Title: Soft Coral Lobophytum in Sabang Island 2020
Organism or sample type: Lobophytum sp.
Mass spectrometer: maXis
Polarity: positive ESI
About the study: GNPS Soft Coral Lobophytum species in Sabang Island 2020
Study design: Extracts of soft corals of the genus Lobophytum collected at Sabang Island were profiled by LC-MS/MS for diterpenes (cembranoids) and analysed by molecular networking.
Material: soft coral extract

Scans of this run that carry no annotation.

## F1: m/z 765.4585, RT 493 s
184.0524 100
428.3710 10
429.3714 5
489.2439 4
517.2723 7
703.4714 4
704.4681 5
709.5186 7
762.4835 5
762.5342 4
762.5809 6
763.5007 8
763.6007 7
765.4572 43

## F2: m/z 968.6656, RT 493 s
104.0749 3
132.0738 6
314.0891 11
315.0929 2
544.3618 64
545.3651 24
546.3657 3
547.3777 1
562.3733 28
563.3765 8
964.6647 1
965.5788 2
966.6584 2
968.6648 100

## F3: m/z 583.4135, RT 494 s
105.0384 49
119.0563 62
121.0715 43
145.0754 58
157.0762 100
169.0780 47
171.0930 47
173.1085 54
183.0949 65
185.1107 48
195.0970 39
197.1101 65
209.1124 72
235.1306 36

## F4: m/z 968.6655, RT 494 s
104.0752 9
132.0734 3
299.1517 1
314.0867 8
341.1966 1
544.3619 64
545.3630 25
546.3658 4
562.3732 19
563.3746 6
564.3726 2
964.6907 1
966.6236 2
968.6671 100

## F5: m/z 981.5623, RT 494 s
184.0498 6
315.1822 2
333.1533 2
339.1867 5
341.2011 2
355.1777 3
644.4385 2
645.4019 3
655.4015 3
679.3361 6
977.6084 3
978.6633 3
979.6136 6
981.5608 100

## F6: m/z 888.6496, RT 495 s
104.0757 67
184.0510 30
375.2813 7
482.3578 34
483.3520 11
510.3914 32
511.3905 13
520.5088 22
701.6125 22
702.6149 11
870.5947 8
870.6484 11
871.6381 11
888.6473 100

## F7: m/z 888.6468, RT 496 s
104.0753 40
184.0517 23
368.0402 7
482.3564 30
483.3575 6
502.4996 10
510.3848 19
520.5060 18
544.3153 7
701.6118 17
702.6109 11
870.6328 10
886.6212 10
888.6486 100

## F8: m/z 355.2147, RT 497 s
109.0707 9
148.0576 7
175.0879 9
254.1262 6
355.2160 100

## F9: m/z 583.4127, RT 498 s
84.9941 78
107.0542 67
119.0541 64
121.0720 96
131.0577 61
133.0730 60
135.0900 56
163.0901 76
165.0670 53
171.0933 86
183.0967 68
185.1097 100
580.4897 50
581.4220 68

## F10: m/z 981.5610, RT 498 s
157.0773 3
201.1079 3
309.2135 3
357.2090 3
505.2520 5
653.3149 6
661.4238 4
663.4543 3
731.3696 8
978.6572 4
978.7467 3
979.6057 6
979.6440 6
981.5609 100

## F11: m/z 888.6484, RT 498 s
104.0757 49
184.0520 38
368.0441 8
482.3557 37
483.3605 8
510.3881 33
518.4955 8
520.5065 19
521.5094 10
701.6105 26
702.6100 12
870.6323 10
886.6204 14
888.6469 100

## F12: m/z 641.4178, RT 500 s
262.2384 22
264.2545 30
280.2508 22
325.2005 14
341.1977 29
355.1769 16
357.1946 25
500.4792 31
502.4961 43
518.4899 43
519.4915 13
520.5059 39
639.4081 31
641.4161 100
